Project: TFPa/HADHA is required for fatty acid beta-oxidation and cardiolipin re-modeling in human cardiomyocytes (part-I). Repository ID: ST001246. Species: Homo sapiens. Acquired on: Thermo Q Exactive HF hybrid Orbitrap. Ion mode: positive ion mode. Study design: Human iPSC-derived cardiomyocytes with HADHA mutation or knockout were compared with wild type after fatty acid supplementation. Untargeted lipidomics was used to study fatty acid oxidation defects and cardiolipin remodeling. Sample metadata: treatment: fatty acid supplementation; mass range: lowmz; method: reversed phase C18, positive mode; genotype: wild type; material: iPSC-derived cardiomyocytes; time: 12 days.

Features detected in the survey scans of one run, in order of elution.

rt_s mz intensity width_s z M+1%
150 164.9205 2.2e5 28 - -
150 142.9481 1.6e5 69 - -
150 270.2793 1.9e5 3 - -
151 124.0870 3.7e5 12 - -
151 480.4045 2.1e5 3 1 32
152 288.9218 2.1e5 28 - -
152 353.2661 3.9e5 3 1 27
152 423.4307 1.2e6 3 1 25
154 429.2974 5.6e5 3 1 28
155 214.0705 1.9e5 6 - -
155 379.2819 5.3e5 3 - -
156 129.1022 5.1e5 21 - -
156 152.0473 3.4e5 39 - -
157 125.9863 1.7e5 16 - -
157 135.0837 2.0e5 3 - -
157 196.1802 1.9e5 27 - -
158 220.9343 2.3e5 27 - -
159 419.2766 3.6e5 3 1 28
162 347.2481 2.7e5 4 1 32
162 174.1277 2.6e5 4 - -
163 296.2947 6.2e5 3 1 18
163 259.1473 3.9e5 17 - -
163 379.2818 9.6e5 3 - -
163 308.2948 3.8e5 3 1 22
163 270.2792 3.7e5 3 1 19
164 520.3685 4.5e5 3 1 40
166 278.8934 2.0e5 21 - -
167 227.2117 3.3e5 3 - -
167 424.2822 2.0e5 3 1 26
167 445.3742 1.9e5 3 - -
167 226.1801 1.5e6 3 1 13
167 270.2427 9.9e5 3 1 18
167 250.1777 7.2e5 3 1 15
167 430.3638 6.3e5 3 1 26
167 244.1908 4.1e5 3 - -
167 208.1698 2.4e5 3 - -
167 209.1538 2.1e5 2 - -
167 211.1695 1.8e5 3 - -
167 193.1587 1.8e5 3 - -
168 473.4313 7.5e5 3 1 33
168 413.3236 5.4e5 3 1 32
168 487.4467 2.5e5 3 1 43
169 554.1759 1.0e6 3 1 54
169 135.0838 2.8e5 17 - -
169 582.2071 1.6e5 2 1 40
169 371.1011 3.4e5 3 - -
170 164.9299 2.7e5 29 - -
170 130.1622 1.7e5 2 - -
171 367.2817 1.8e6 3 1 21
172 142.0039 1.9e5 6 - -
172 387.2792 2.8e5 2 1 28
173 296.2947 2.4e5 3 - -
173 196.1612 2.1e5 24 - -
174 430.3891 2.1e5 3 - -
174 381.2979 2.8e5 8 1 30
174 196.1591 1.7e5 26 - -
175 523.3241 1.7e6 2 1 29
175 546.4002 1.7e6 2 1 33
175 588.4469 6.8e5 2 1 36
175 211.1935 2.9e5 4 - -
175 144.1747 2.7e5 28 - -
175 545.3799 2.5e5 3 - -
175 602.4627 1.9e5 2 - -
176 244.1907 1.9e6 2 1 14
176 226.1801 1.1e6 2 1 16
176 270.2426 9.1e5 2 1 15
176 473.4312 8.4e5 2 1 25
176 430.3635 6.6e5 2 1 21
176 250.1777 5.6e5 2 - -
176 487.4466 3.8e5 2 1 21
176 328.3210 3.1e5 3 - -
176 227.2116 2.5e5 2 - -
176 211.1694 2.1e5 2 - -
176 208.1698 1.9e5 2 - -
176 459.4155 1.8e5 2 - -
177 310.3104 3.7e5 3 1 22
177 445.3741 2.2e5 2 - -
177 193.1586 1.9e5 2 - -
177 497.2396 2.3e5 3 1 16
178 327.2892 7.5e5 3 1 23
178 435.2691 4.6e5 3 1 25
178 140.0681 1.9e5 2 - -
178 763.5161 1.8e5 2 - -
178 711.5746 1.4e6 4 1 41
178 383.2557 4.5e5 5 - -
178 429.2521 3.2e5 3 1 15
178 371.2402 3.0e5 14 1 13
178 142.0038 1.8e5 4 - -
178 425.2405 1.7e5 2 - -
178 390.3577 2.5e5 4 - -
179 196.1589 1.7e5 12 - -
180 456.4047 1.7e6 2 1 33
180 129.1022 4.8e5 6 1 6
180 352.2482 2.9e5 19 - -
180 278.8933 1.7e5 7 - -
180 337.2712 4.0e5 2 - -
180 350.2541 3.2e5 26 - -
180 195.1227 2.2e5 38 - -
181 464.3160 2.5e5 5 - -
181 211.1934 2.3e5 5 - -
181 323.1965 1.7e5 6 - -
181 225.2092 2.4e5 5 - -
182 164.9299 2.5e5 7 - -
182 510.4362 2.3e5 2 - -
182 395.2767 6.2e5 2 1 17
182 216.9226 4.4e5 7 - -
182 124.0870 4.0e5 45 - -
182 340.3939 1.9e5 2 - -
182 342.1676 1.6e5 5 - -
183 466.4100 3.1e5 2 1 29
183 226.9512 2.9e5 37 - -
183 482.4203 3.3e5 3 1 34
183 317.1147 2.7e5 6 - -
183 164.9205 2.1e5 7 - -
183 187.0575 3.2e5 37 - -
183 422.3838 2.9e5 3 - -
184 196.1802 2.0e5 8 - -
185 329.3524 4.9e5 2 - -
185 344.3271 2.8e5 2 - -
185 378.3575 2.2e5 2 - -
185 325.3210 1.4e6 2 1 16
185 344.3520 4.6e5 2 - -
185 497.3769 2.5e5 2 - -
185 301.3212 2.3e5 2 - -
185 328.3322 1.9e5 2 - -
185 612.4043 1.7e5 2 - -
186 236.1675 1.0e6 5 - -
186 129.1022 5.3e5 19 - -
186 281.1649 5.0e5 24 - -
186 447.3467 2.5e5 10 - -
186 210.0583 1.8e5 40 - -
186 247.1662 1.7e5 4 - -
186 206.0892 6.6e5 26 - -
186 387.2792 3.8e5 2 - -
186 405.3187 2.4e5 3 - -
187 560.3994 3.2e5 2 - -
187 140.0681 3.1e5 3 - -
187 482.2513 2.6e5 3 - -
187 537.2092 2.5e5 4 - -
187 547.2378 1.7e5 4 - -
187 557.2668 1.7e5 3 - -
187 121.0284 1.7e5 21 - -
187 489.2796 1.8e6 4 1 27
187 503.4568 7.1e5 4 1 38
187 551.2502 2.4e5 3 - -
187 597.1650 2.1e5 5 - -
187 432.2379 1.8e5 34 - -
188 156.1131 1.1e6 59 - -
188 443.3476 7.5e5 3 - -
188 209.0807 5.2e5 7 1 15
188 500.4304 5.0e5 3 1 34
188 265.2525 2.9e5 3 - -
188 258.0975 2.2e5 50 - -
188 130.1620 2.1e5 6 - -
188 279.1769 1.7e5 23 - -
188 483.2626 4.2e5 4 - -
188 506.2695 3.6e5 3 - -
188 472.3994 3.4e5 3 - -
188 139.1230 2.8e5 50 - -
188 167.0338 2.7e5 6 - -
188 541.2469 2.4e5 4 - -
188 937.5081 1.8e5 3 - -
188 486.4148 6.2e5 3 1 28
188 198.1767 2.7e5 12 - -
188 595.1681 2.4e5 4 - -
188 935.5118 1.9e5 2 - -
189 142.0039 1.9e5 19 - -
189 811.5682 1.7e5 3 - -
190 214.0799 8.8e5 17 - -
190 214.0738 3.8e5 9 - -
190 508.4356 2.3e5 2 - -
190 214.9530 2.0e5 4 - -
190 213.2313 1.9e5 4 - -
190 332.2925 5.5e5 2 - -
190 355.3680 3.2e5 2 1 18
191 135.0837 3.6e5 18 - -
191 489.4415 1.7e5 2 - -
191 438.3483 1.7e5 10 - -
191 214.0705 2.3e5 7 - -
191 338.2326 1.8e5 11 - -
192 130.1615 3.2e5 6 - -
192 528.3255 1.9e5 2 - -
192 464.3732 2.9e5 10 1 34
193 380.2793 9.1e5 11 - -
193 352.2481 3.5e5 11 - -
193 362.3416 2.7e5 2 - -
193 269.2263 8.5e5 3 1 27
193 489.3129 3.3e5 2 - -
193 576.4175 2.8e5 2 - -
193 534.3711 2.3e5 2 - -
193 579.2928 2.2e5 7 - -
193 511.2949 2.1e5 2 - -
194 298.3103 2.8e5 2 - -
194 196.1591 1.9e5 10 - -
194 256.8206 1.8e5 6 - -
194 236.0729 7.3e5 49 - -
194 214.1052 3.6e5 23 - -
194 382.3008 2.9e5 3 - -
194 259.1473 2.4e5 9 - -
195 159.0303 6.1e5 13 - -
